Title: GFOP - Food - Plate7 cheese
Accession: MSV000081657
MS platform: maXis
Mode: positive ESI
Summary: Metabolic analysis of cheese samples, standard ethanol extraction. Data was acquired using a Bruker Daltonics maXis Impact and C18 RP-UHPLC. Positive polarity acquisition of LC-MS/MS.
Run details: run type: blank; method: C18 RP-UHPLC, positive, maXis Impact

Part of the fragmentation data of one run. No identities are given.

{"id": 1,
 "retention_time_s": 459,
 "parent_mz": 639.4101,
 "peakList": [[137.0084, 8], [153.0046, 10], [155.0204, 9], [171.0138, 34], [184.0772, 12], [307.2172, 3], [341.3035, 5], [391.3072, 19], [407.3023, 3], [639.4102, 100]]}

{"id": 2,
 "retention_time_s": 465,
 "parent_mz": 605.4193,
 "peakList": [[184.0751, 18], [602.4908, 4], [605.4238, 100]]}

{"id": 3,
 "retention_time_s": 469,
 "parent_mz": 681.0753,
 "peakList": [[184.0738, 15], [212.1449, 7], [221.1501, 9], [242.1463, 7], [350.2761, 6], [350.7851, 8], [353.2853, 30], [359.2812, 51], [359.7845, 38], [360.2830, 11], [367.2663, 15], [368.2874, 100], [368.7898, 52], [369.2891, 24], [370.2829, 6], [371.2892, 7], [515.4286, 6], [516.4259, 6]]}

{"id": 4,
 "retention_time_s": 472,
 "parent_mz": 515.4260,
 "peakList": [[212.1449, 17], [212.9491, 11], [221.1506, 42], [224.1349, 6], [233.1392, 8], [242.1447, 19], [251.1468, 6], [341.3074, 9], [350.2806, 14], [351.2813, 5], [359.2825, 58], [359.7864, 34], [360.2838, 8], [368.2861, 100], [368.7910, 48], [369.2866, 18], [369.7917, 12], [377.2858, 5]]}

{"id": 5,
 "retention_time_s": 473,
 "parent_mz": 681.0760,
 "peakList": [[184.0742, 8], [221.1497, 11], [242.1453, 6], [350.2763, 18], [350.7804, 8], [353.2844, 30], [354.2841, 6], [359.2821, 71], [359.7821, 37], [360.2853, 8], [360.7868, 7], [367.2633, 24], [368.2861, 100], [368.7881, 46], [369.2872, 28], [369.7910, 8], [379.8009, 6], [515.4243, 7]]}

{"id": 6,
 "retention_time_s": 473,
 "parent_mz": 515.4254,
 "peakList": [[140.0675, 8], [212.1452, 28], [212.9524, 9], [221.1498, 26], [224.1343, 7], [233.1396, 20], [241.1373, 7], [242.1468, 20], [341.3060, 8], [350.2822, 11], [359.2822, 58], [359.7824, 36], [360.2818, 16], [360.7803, 8], [368.2868, 100], [368.7895, 50], [369.2870, 28], [387.2617, 9]]}

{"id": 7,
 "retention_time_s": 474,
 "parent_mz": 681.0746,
 "peakList": [[184.0729, 5], [212.1433, 5], [221.1510, 10], [242.1460, 4], [350.2773, 11], [353.2856, 30], [354.2907, 5], [359.2832, 59], [359.7837, 29], [360.2832, 10], [367.2632, 21], [368.2869, 100], [368.7880, 41], [369.2904, 19], [369.7873, 8], [370.2880, 4], [515.4272, 5], [515.9300, 4]]}

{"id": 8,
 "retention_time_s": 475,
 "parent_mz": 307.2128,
 "peakList": [[137.0055, 16], [139.0229, 5], [153.0049, 17], [155.0179, 29], [156.0193, 10], [157.0003, 8], [171.0145, 100], [172.0141, 10], [173.0132, 7], [223.1184, 7], [305.3008, 9]]}

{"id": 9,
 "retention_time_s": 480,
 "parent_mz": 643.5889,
 "peakList": [[121.0125, 5], [137.0073, 11], [139.0253, 4], [153.0025, 31], [154.0061, 3], [155.0198, 38], [156.0175, 3], [157.0036, 3], [171.0137, 100], [172.0148, 12], [173.0128, 6], [189.0217, 3], [389.2930, 3], [391.3073, 56], [392.3082, 22], [393.3141, 6], [407.2968, 4], [643.5896, 28]]}

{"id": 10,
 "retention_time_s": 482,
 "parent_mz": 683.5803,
 "peakList": [[184.0716, 5], [212.1455, 5], [221.1488, 11], [242.1459, 11], [350.2802, 14], [350.7775, 7], [353.2839, 46], [354.2886, 11], [359.2819, 71], [359.7816, 38], [360.2837, 14], [367.2600, 7], [368.2870, 100], [368.7876, 49], [369.2879, 26], [369.7876, 9], [370.2838, 6], [515.4261, 9]]}

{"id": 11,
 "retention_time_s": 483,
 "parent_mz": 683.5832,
 "peakList": [[212.1431, 6], [221.1489, 12], [350.2778, 10], [350.7802, 6], [353.2853, 50], [354.2893, 12], [359.2823, 55], [359.7831, 38], [360.2812, 16], [360.7819, 6], [367.2666, 5], [368.2869, 100], [368.7870, 58], [369.2878, 23], [369.7853, 7], [515.4187, 9], [515.9252, 9], [516.4304, 5]]}

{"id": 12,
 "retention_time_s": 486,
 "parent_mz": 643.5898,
 "peakList": [[121.0122, 4], [137.0078, 17], [139.0237, 3], [153.0031, 29], [154.0052, 3], [155.0186, 26], [171.0139, 100], [172.0147, 12], [173.0084, 9], [184.0736, 4], [189.0248, 3], [389.2855, 3], [391.3067, 52], [392.3083, 18], [393.3043, 8], [407.3074, 5], [408.3045, 4], [643.5877, 32]]}

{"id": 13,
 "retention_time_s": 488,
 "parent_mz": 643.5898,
 "peakList": [[121.0134, 7], [137.0072, 15], [139.0244, 8], [153.0031, 29], [155.0193, 36], [156.0185, 6], [156.9955, 4], [171.0138, 100], [172.0152, 15], [173.0096, 8], [189.0235, 4], [389.2905, 4], [391.3063, 61], [392.3085, 19], [393.3073, 4], [407.3004, 4], [408.3030, 4], [643.5876, 38]]}

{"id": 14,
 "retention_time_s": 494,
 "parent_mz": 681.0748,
 "peakList": [[212.1448, 6], [221.1509, 11], [242.1476, 8], [350.2762, 12], [350.7808, 7], [353.2863, 55], [354.2875, 7], [359.2833, 72], [359.7840, 31], [360.2834, 15], [367.2691, 5], [368.2878, 100], [368.7878, 60], [369.2878, 20], [369.7880, 9], [370.2831, 5], [515.4248, 8], [515.9258, 7]]}

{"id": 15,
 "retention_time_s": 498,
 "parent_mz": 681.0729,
 "peakList": [[212.1448, 5], [221.1510, 9], [233.1408, 4], [242.1466, 5], [350.2781, 14], [350.7812, 7], [353.2850, 54], [354.2873, 10], [359.2824, 62], [359.7845, 31], [360.2829, 13], [368.2868, 100], [368.7891, 50], [369.2881, 23], [369.7872, 5], [370.7881, 5], [515.4249, 6], [515.9257, 4]]}

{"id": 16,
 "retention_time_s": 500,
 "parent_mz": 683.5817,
 "peakList": [[221.1498, 10], [350.2768, 16], [350.7779, 7], [353.2856, 84], [354.2886, 23], [355.2875, 5], [359.2818, 67], [359.7834, 36], [360.2824, 17], [360.7856, 7], [368.2876, 100], [368.7886, 63], [369.2896, 27], [369.7868, 9], [370.7888, 4], [515.4269, 8], [515.9289, 5], [516.4286, 6]]}

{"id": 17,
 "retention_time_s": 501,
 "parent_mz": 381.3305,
 "peakList": [[111.0373, 8], [113.0160, 3], [129.0484, 34], [130.0493, 5], [131.0258, 4], [145.0424, 21], [146.0458, 4], [147.0260, 2], [221.1509, 2], [347.2874, 4], [361.3051, 2], [363.3175, 10], [364.3186, 6], [365.2990, 6], [366.3022, 2], [381.3306, 100]]}

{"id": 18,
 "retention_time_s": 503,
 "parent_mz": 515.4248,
 "peakList": [[203.1373, 6], [212.1458, 16], [212.9514, 10], [221.1498, 37], [224.1340, 7], [233.1421, 18], [242.1467, 32], [251.1452, 6], [350.2758, 16], [350.7852, 6], [359.2815, 77], [359.7827, 39], [360.2862, 19], [363.1703, 9], [368.2883, 100], [368.7884, 47], [369.2879, 25], [377.2905, 6]]}

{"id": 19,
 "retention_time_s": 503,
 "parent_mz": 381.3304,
 "peakList": [[111.0374, 4], [113.0177, 2], [127.0314, 3], [129.0467, 32], [130.0471, 4], [131.0276, 5], [145.0428, 21], [146.0462, 2], [147.0230, 1], [347.2866, 4], [348.2834, 2], [363.3193, 14], [364.3181, 4], [365.2991, 6], [381.3306, 100]]}

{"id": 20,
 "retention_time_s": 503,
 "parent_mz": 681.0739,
 "peakList": [[212.1445, 5], [221.1505, 9], [242.1438, 5], [350.2759, 14], [350.7800, 7], [353.2856, 67], [354.2873, 14], [359.2832, 67], [359.7831, 43], [360.2835, 17], [360.7803, 5], [368.2876, 100], [368.7883, 55], [369.2884, 21], [369.7870, 6], [370.2842, 5], [515.4249, 9], [515.9266, 5]]}

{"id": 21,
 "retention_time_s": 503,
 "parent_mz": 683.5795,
 "peakList": [[212.1445, 7], [221.1495, 13], [242.1440, 6], [350.2771, 19], [350.7783, 10], [353.2852, 99], [354.2858, 24], [359.2818, 74], [359.7851, 42], [360.2859, 15], [360.7840, 5], [368.2868, 100], [368.7888, 53], [369.2888, 25], [369.7878, 7], [370.2871, 7], [515.4232, 6], [515.9253, 5]]}

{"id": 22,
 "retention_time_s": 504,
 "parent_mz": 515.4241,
 "peakList": [[212.1458, 17], [221.1509, 40], [224.1393, 6], [233.1399, 21], [242.1464, 28], [251.1463, 10], [307.1085, 6], [350.2767, 17], [350.7797, 10], [351.2838, 7], [359.2825, 48], [359.7833, 27], [360.2835, 13], [363.1759, 6], [368.2877, 100], [368.7865, 57], [369.2863, 27], [370.2841, 6]]}

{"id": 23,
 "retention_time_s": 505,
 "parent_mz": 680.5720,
 "peakList": [[212.1431, 6], [221.1488, 9], [242.1458, 7], [350.2770, 14], [350.7807, 7], [353.2857, 72], [354.2885, 12], [359.2821, 76], [359.7833, 34], [360.2832, 16], [368.2875, 100], [368.7888, 57], [369.2878, 23], [369.7882, 8], [370.2864, 5], [515.4243, 9], [515.9290, 7], [516.4256, 4]]}

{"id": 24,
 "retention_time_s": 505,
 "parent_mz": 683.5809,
 "peakList": [[212.1427, 6], [221.1497, 9], [242.1461, 9], [350.2790, 12], [350.7780, 8], [353.2860, 91], [354.2880, 21], [355.2889, 5], [359.2829, 58], [359.7834, 32], [360.2838, 13], [360.7826, 6], [368.2875, 100], [368.7882, 51], [369.2891, 24], [369.7913, 6], [370.2899, 7], [515.4253, 5]]}

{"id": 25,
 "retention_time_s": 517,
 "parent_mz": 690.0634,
 "peakList": [[184.0725, 100], [221.1525, 7], [250.1436, 7], [331.3039, 22], [332.3019, 6], [349.3126, 7], [355.2850, 10], [356.2930, 6], [366.2710, 16], [366.7731, 14], [367.2681, 12], [382.3004, 6], [405.2754, 6], [421.2447, 7], [523.4115, 17], [523.9190, 16], [524.4088, 9], [687.4827, 6]]}

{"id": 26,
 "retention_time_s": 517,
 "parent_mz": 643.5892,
 "peakList": [[121.0122, 5], [137.0085, 18], [139.0044, 3], [139.0257, 5], [153.0028, 30], [154.0019, 4], [155.0193, 37], [156.0209, 4], [171.0141, 100], [172.0141, 15], [173.0110, 9], [189.0258, 4], [391.3067, 66], [392.3116, 19], [393.3046, 5], [407.3030, 4], [640.5618, 5], [643.5891, 31]]}

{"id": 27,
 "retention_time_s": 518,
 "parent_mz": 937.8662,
 "peakList": [[197.0122, 12], [213.0072, 9], [229.0007, 10], [231.0048, 5], [247.0097, 6], [435.2811, 14], [449.2922, 7], [937.8615, 100]]}

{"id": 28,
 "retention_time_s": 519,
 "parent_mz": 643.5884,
 "peakList": [[121.0129, 8], [137.0086, 19], [138.0096, 5], [139.0245, 5], [153.0031, 25], [154.0020, 3], [155.0188, 32], [156.0199, 4], [157.0139, 4], [171.0137, 100], [172.0140, 14], [173.0110, 8], [189.0220, 5], [391.3063, 64], [392.3093, 21], [393.3071, 7], [407.2981, 4], [643.5867, 36]]}

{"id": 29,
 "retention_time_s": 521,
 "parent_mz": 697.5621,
 "peakList": [[188.0249, 7], [215.0508, 8], [229.0078, 7], [250.1440, 11], [359.2798, 7], [367.2643, 27], [368.2881, 21], [368.7927, 7], [369.2810, 100], [370.2820, 21], [373.2946, 14], [382.3004, 8], [455.2993, 78], [456.2973, 32], [457.3001, 12], [463.2614, 10], [481.2679, 7], [697.5625, 14]]}

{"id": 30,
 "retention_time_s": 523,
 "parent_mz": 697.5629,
 "peakList": [[188.0288, 9], [215.0509, 6], [250.1448, 15], [359.2828, 10], [367.2659, 26], [368.2684, 7], [368.7895, 9], [369.2790, 40], [370.2798, 15], [373.2964, 8], [382.2995, 6], [382.8038, 8], [397.2769, 6], [455.2987, 100], [456.3024, 30], [457.2975, 14], [463.2639, 10], [697.5637, 34]]}

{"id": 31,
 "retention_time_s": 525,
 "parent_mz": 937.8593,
 "peakList": [[197.0113, 12], [198.9801, 4], [213.0065, 16], [228.9985, 15], [231.0071, 5], [247.0106, 7], [435.2785, 7], [449.3025, 5], [605.4601, 5], [937.8636, 100]]}

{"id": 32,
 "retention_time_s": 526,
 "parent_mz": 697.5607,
 "peakList": [[188.0282, 11], [202.0419, 5], [215.0523, 4], [241.1379, 8], [250.1438, 11], [367.2679, 10], [368.2833, 6], [382.2988, 5], [387.2649, 6], [405.2713, 6], [455.2982, 100], [456.3026, 27], [457.3006, 12], [458.2921, 4], [463.2588, 6], [469.3101, 4], [481.2640, 4], [697.5594, 22]]}

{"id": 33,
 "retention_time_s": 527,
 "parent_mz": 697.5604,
 "peakList": [[184.0755, 6], [188.0287, 15], [247.0125, 5], [250.1426, 9], [259.1513, 6], [367.2655, 14], [368.2771, 7], [368.7873, 6], [373.3009, 6], [382.8071, 8], [387.2618, 6], [405.2778, 7], [455.3001, 100], [456.2996, 38], [457.2964, 19], [463.2596, 11], [679.5612, 7], [697.5597, 30]]}

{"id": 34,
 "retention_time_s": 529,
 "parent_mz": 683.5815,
 "peakList": [[212.1454, 3], [221.1497, 5], [242.1462, 3], [350.2789, 5], [350.7775, 4], [353.2854, 100], [354.2885, 27], [355.2829, 4], [359.2826, 29], [359.7823, 16], [360.2821, 7], [368.2868, 43], [368.7880, 22], [369.2902, 10], [369.7874, 3], [515.4246, 4], [516.4205, 2]]}

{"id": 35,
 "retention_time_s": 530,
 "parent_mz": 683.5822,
 "peakList": [[212.1458, 3], [221.1505, 4], [242.1475, 2], [350.2777, 4], [353.2859, 100], [354.2872, 25], [355.2860, 5], [359.2830, 27], [359.7830, 13], [360.2856, 6], [368.2877, 38], [368.7880, 20], [369.2904, 13], [369.7901, 3], [370.2879, 2], [515.4221, 3], [515.9276, 3]]}

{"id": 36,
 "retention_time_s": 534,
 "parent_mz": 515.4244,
 "peakList": [[203.1391, 7], [212.1458, 30], [221.1481, 44], [233.1412, 23], [242.1464, 54], [251.1504, 14], [350.2755, 14], [350.7776, 13], [359.2830, 68], [359.7810, 35], [360.2852, 15], [360.7843, 11], [368.2865, 100], [368.7892, 62], [369.2898, 31], [369.7923, 9], [377.2882, 10], [405.2760, 6]]}

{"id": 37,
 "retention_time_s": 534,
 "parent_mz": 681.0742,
 "peakList": [[212.1461, 4], [221.1509, 7], [242.1456, 4], [350.2790, 9], [350.7787, 6], [353.2856, 100], [354.2866, 17], [359.2812, 45], [359.7832, 23], [360.2841, 10], [360.7826, 3], [368.2872, 70], [368.7888, 33], [369.2888, 13], [369.7899, 5], [515.4257, 7], [515.9271, 4], [516.4276, 3]]}

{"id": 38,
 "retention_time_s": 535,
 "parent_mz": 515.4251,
 "peakList": [[203.1392, 13], [212.1469, 21], [221.1497, 50], [224.1409, 8], [233.1439, 22], [242.1479, 35], [251.1516, 15], [350.2739, 15], [350.7749, 9], [359.2835, 63], [359.7851, 55], [360.2849, 10], [368.2880, 100], [368.7874, 68], [369.2878, 16], [369.7856, 10], [370.2883, 7], [513.3627, 10]]}

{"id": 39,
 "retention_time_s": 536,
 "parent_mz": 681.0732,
 "peakList": [[221.1494, 3], [350.2767, 3], [353.2856, 100], [354.2881, 14], [359.2834, 18], [359.7835, 9], [360.2826, 4], [368.2875, 29], [368.7886, 14], [369.2899, 5]]}

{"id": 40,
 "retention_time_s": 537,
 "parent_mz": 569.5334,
 "peakList": [[95.0154, 2], [117.0396, 3], [117.0748, 3], [131.0887, 4], [149.0989, 3], [313.2922, 3], [317.2507, 12], [331.3007, 4], [567.3720, 2], [569.5348, 100]]}

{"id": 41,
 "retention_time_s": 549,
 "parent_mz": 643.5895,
 "peakList": [[121.0146, 9], [137.0081, 22], [139.0239, 6], [153.0034, 24], [154.0038, 3], [155.0192, 31], [171.0135, 100], [172.0128, 8], [173.0119, 6], [184.0730, 3], [332.2925, 7], [391.3070, 69], [392.3067, 25], [393.3044, 8], [407.3004, 5], [641.4357, 23], [641.9393, 17], [643.5908, 50]]}

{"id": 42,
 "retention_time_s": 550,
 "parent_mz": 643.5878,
 "peakList": [[121.0128, 8], [137.0087, 19], [139.0242, 4], [153.0033, 24], [155.0193, 34], [156.0186, 4], [171.0142, 100], [172.0135, 8], [173.0119, 6], [389.2951, 3], [391.3063, 70], [392.3097, 21], [393.3041, 7], [407.3011, 4], [640.4245, 3], [641.4345, 13], [641.9373, 8], [643.5866, 41]]}

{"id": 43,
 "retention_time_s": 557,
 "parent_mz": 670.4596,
 "peakList": [[121.0130, 8], [137.0067, 15], [139.0233, 8], [153.0043, 14], [155.0191, 25], [171.0135, 50], [173.0106, 17], [333.2061, 11], [360.2973, 7], [391.3084, 21], [392.3076, 18], [507.4375, 12], [507.9345, 13], [508.4464, 9], [644.5925, 20], [645.5863, 13], [667.4008, 10], [670.4573, 100]]}

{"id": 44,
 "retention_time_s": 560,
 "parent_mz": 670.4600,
 "peakList": [[153.0048, 7], [155.0183, 24], [156.0177, 6], [171.0142, 42], [172.0118, 14], [173.0126, 13], [337.3135, 8], [351.8038, 5], [360.2984, 6], [391.3100, 22], [392.3136, 17], [393.3039, 6], [507.4409, 11], [507.9358, 9], [644.5882, 10], [645.6011, 8], [667.4126, 10], [670.4611, 100]]}

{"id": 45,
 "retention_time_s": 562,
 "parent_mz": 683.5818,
 "peakList": [[212.1431, 2], [221.1501, 5], [350.2764, 5], [350.7811, 3], [353.2851, 100], [354.2886, 25], [355.2884, 4], [359.2814, 22], [359.7848, 16], [360.2833, 5], [368.2869, 36], [368.7873, 19], [369.2876, 8], [369.7882, 2]]}

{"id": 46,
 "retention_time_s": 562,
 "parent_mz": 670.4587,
 "peakList": [[137.0096, 8], [153.0027, 11], [155.0184, 17], [171.0142, 58], [172.0126, 14], [351.2879, 9], [359.2854, 7], [391.3077, 24], [392.3066, 24], [393.3025, 16], [507.4330, 20], [507.9403, 23], [508.4364, 15], [644.5920, 20], [646.6005, 8], [667.4186, 15], [668.4138, 8], [670.4589, 100]]}

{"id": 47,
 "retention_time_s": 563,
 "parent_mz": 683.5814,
 "peakList": [[212.1457, 3], [221.1510, 6], [242.1462, 3], [350.2788, 6], [350.7778, 2], [353.2853, 100], [354.2879, 25], [355.2892, 5], [359.2826, 29], [359.7834, 16], [360.2837, 6], [360.7838, 2], [368.2873, 40], [368.7889, 22], [369.2880, 8], [369.7882, 3], [515.4263, 3]]}

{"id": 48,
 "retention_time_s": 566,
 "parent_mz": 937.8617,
 "peakList": [[197.0157, 7], [213.0053, 8], [228.9969, 15], [232.9993, 10], [247.0136, 10], [435.2858, 10], [436.2813, 5], [449.2941, 13], [937.8641, 100]]}

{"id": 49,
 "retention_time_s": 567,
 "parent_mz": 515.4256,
 "peakList": [[212.1430, 15], [212.9530, 7], [221.1499, 43], [222.1513, 6], [233.1435, 24], [242.1460, 45], [251.1535, 16], [350.2764, 14], [350.7784, 13], [359.2839, 74], [359.7830, 44], [360.2825, 11], [368.2869, 100], [368.7880, 60], [369.2910, 26], [369.7910, 7], [405.2734, 6], [513.3735, 11]]}

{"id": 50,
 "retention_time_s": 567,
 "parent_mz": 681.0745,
 "peakList": [[221.1486, 2], [350.2742, 4], [350.7835, 2], [353.2854, 100], [354.2889, 13], [359.2814, 23], [359.7839, 13], [360.2815, 6], [368.2862, 35], [368.7881, 16], [369.2900, 6], [369.7883, 2], [515.4233, 3]]}

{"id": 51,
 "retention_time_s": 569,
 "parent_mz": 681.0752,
 "peakList": [[221.1494, 2], [350.7814, 2], [353.2852, 100], [354.2878, 15], [359.2833, 18], [359.7817, 11], [360.2838, 4], [368.2868, 26], [368.7898, 14], [369.2880, 5], [369.7874, 2], [515.4254, 3], [515.9301, 2]]}

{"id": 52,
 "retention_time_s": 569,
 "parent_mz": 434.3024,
 "peakList": [[180.9821, 16], [194.9958, 22], [196.9762, 20], [197.0114, 99], [198.9902, 62], [210.9894, 22], [213.0061, 89], [214.9865, 53], [217.0000, 27], [229.0018, 100], [230.0002, 20], [231.0170, 29], [232.9966, 48], [247.0116, 62], [248.0120, 17], [267.0885, 34], [281.1071, 22], [283.0889, 17]]}

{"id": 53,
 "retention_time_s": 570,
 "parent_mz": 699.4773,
 "peakList": [[184.0741, 7], [213.0082, 3], [335.1820, 3], [369.2810, 3], [370.3036, 3], [455.2985, 4], [697.4025, 3], [697.5043, 5], [699.4785, 100]]}

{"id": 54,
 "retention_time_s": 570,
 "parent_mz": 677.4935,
 "peakList": [[175.1263, 3], [212.1456, 4], [221.1480, 9], [242.1464, 7], [350.2768, 12], [350.7751, 8], [353.2856, 5], [359.2839, 80], [359.7809, 26], [360.2859, 4], [368.2879, 100], [368.7886, 29], [369.2871, 17], [515.4248, 7], [515.9311, 6], [674.5047, 6], [675.4349, 5], [675.4881, 5]]}

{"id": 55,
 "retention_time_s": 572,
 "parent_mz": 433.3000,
 "peakList": [[180.9800, 18], [194.9962, 23], [197.0114, 71], [198.0128, 24], [198.9921, 48], [210.9925, 19], [213.0068, 90], [214.0069, 22], [214.9867, 37], [217.0005, 20], [229.0011, 100], [230.0021, 21], [231.0158, 14], [232.9976, 33], [247.0112, 44], [267.0904, 28], [281.1058, 15], [433.3023, 30]]}

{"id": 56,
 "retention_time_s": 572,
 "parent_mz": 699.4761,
 "peakList": [[447.2961, 4], [697.4261, 3], [697.4790, 5], [697.5444, 6], [699.4785, 100]]}

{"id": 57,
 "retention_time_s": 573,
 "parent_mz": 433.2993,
 "peakList": [[178.9998, 19], [194.9949, 21], [197.0112, 93], [198.0143, 17], [198.9905, 48], [210.9906, 16], [213.0067, 100], [214.0067, 26], [214.9863, 47], [217.0005, 22], [229.0020, 78], [230.0018, 18], [231.0166, 22], [232.9972, 36], [247.0130, 71], [267.0883, 23], [281.1059, 26], [433.3010, 32]]}

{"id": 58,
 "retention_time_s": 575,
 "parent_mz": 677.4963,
 "peakList": [[212.1463, 6], [221.1472, 10], [350.2757, 8], [350.7840, 5], [353.2878, 4], [359.2821, 62], [359.7809, 29], [360.2831, 7], [360.7789, 3], [368.2878, 100], [368.7890, 43], [369.2882, 13], [379.8039, 4], [515.4239, 5], [515.9240, 4], [674.4852, 3], [675.4620, 5], [675.5124, 7]]}

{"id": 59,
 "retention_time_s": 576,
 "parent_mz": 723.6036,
 "peakList": [[184.0728, 1], [361.2766, 1], [720.4960, 1], [721.4499, 1], [721.4927, 1], [723.6030, 100]]}

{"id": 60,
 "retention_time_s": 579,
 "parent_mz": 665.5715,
 "peakList": [[121.0120, 6], [137.0094, 13], [153.0020, 19], [155.0193, 35], [171.0135, 100], [172.0150, 9], [173.0130, 7], [334.3080, 7], [337.3111, 9], [391.3064, 76], [392.3090, 17], [393.3049, 5], [407.3000, 4], [643.5889, 41], [644.5912, 21], [645.5808, 5], [663.4824, 14], [665.5737, 19]]}

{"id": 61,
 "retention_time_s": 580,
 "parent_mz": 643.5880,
 "peakList": [[121.0136, 5], [137.0084, 15], [139.0239, 5], [153.0029, 22], [155.0188, 30], [156.0170, 4], [171.0138, 100], [172.0147, 14], [173.0102, 7], [189.0238, 3], [391.3068, 45], [392.3091, 16], [393.3064, 4], [407.3002, 3], [640.4107, 4], [640.9103, 5], [641.4802, 4], [643.5878, 31]]}

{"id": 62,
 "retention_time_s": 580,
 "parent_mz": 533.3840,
 "peakList": [[195.0997, 13], [212.1461, 17], [221.1494, 24], [233.1408, 8], [242.1472, 20], [251.1247, 6], [251.1527, 6], [339.2896, 8], [350.2802, 13], [359.2815, 66], [359.7829, 22], [360.2838, 11], [368.2878, 100], [368.7893, 50], [369.2870, 12], [377.2921, 5], [387.2613, 5], [533.3828, 94]]}

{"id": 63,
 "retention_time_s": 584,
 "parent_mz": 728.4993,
 "peakList": [[135.1164, 2], [151.1122, 1], [184.0732, 3], [215.1461, 1], [313.2808, 1], [337.2776, 1], [339.2906, 2], [369.3524, 2], [389.2537, 2], [563.3777, 2], [629.4819, 2], [725.4951, 2], [726.0014, 1], [726.4299, 2], [728.4980, 100]]}

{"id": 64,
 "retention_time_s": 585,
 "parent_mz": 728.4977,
 "peakList": [[184.0734, 3], [313.1999, 1], [337.1058, 2], [337.2741, 1], [339.2896, 1], [369.3526, 2], [621.4189, 1], [631.4758, 1], [726.0042, 1], [728.4994, 100]]}

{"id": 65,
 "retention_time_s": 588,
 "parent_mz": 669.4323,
 "peakList": [[87.0433, 3], [646.4376, 5], [646.9260, 6], [647.4371, 3], [667.4022, 10], [669.4324, 100]]}

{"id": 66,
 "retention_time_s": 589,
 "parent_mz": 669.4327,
 "peakList": [[87.0465, 4], [171.0138, 3], [184.0760, 5], [646.4244, 10], [646.9329, 10], [647.4308, 4], [667.4061, 13], [669.4306, 100]]}

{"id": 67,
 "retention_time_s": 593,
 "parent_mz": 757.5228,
 "peakList": [[184.0736, 24], [389.2480, 3], [617.5204, 3], [754.4698, 2], [755.4571, 7], [757.5193, 100]]}

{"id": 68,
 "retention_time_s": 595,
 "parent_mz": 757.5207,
 "peakList": [[117.0843, 1], [184.0734, 17], [284.8156, 1], [505.3381, 1], [617.5140, 1], [679.4606, 2], [755.4410, 4], [757.5196, 100]]}

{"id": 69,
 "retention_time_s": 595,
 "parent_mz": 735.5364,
 "peakList": [[87.0428, 9], [115.0771, 9], [117.0910, 18], [137.1089, 9], [147.1186, 15], [149.1290, 10], [157.1201, 16], [161.1298, 12], [175.1342, 13], [179.1422, 14], [184.0722, 47], [203.1800, 9], [233.1768, 19], [347.2555, 11], [369.3523, 100], [370.3555, 23], [715.6035, 8], [716.6074, 10]]}

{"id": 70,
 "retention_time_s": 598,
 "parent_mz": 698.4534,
 "peakList": [[87.0454, 3], [99.0815, 2], [115.0745, 2], [184.0677, 3], [475.2841, 2], [675.4502, 3], [675.9592, 4], [698.4498, 100]]}

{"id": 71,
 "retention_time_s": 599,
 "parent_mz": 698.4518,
 "peakList": [[184.0726, 2], [200.1221, 2], [337.2757, 2], [646.4423, 2], [659.2723, 2], [675.4512, 8], [675.9501, 5], [676.4720, 2], [695.5399, 2], [698.4518, 100]]}

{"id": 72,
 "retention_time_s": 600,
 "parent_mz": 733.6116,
 "peakList": [[117.0897, 5], [147.1157, 15], [149.1348, 5], [151.1510, 5], [161.1325, 19], [175.1470, 7], [179.1439, 5], [184.0732, 39], [189.1619, 5], [193.1986, 5], [203.1799, 8], [217.1962, 6], [259.2436, 6], [339.2850, 8], [369.3534, 100], [370.3600, 23], [591.5036, 5], [715.6052, 9]]}

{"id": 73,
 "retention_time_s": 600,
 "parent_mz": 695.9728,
 "peakList": [[184.0742, 68], [675.9351, 100], [693.4766, 90]]}

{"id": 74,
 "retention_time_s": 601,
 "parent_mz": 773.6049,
 "peakList": [[184.0740, 34], [387.2532, 11], [403.2343, 4], [405.2598, 13], [630.5580, 9], [755.5981, 7], [770.4787, 5], [771.5854, 13], [773.6086, 100]]}
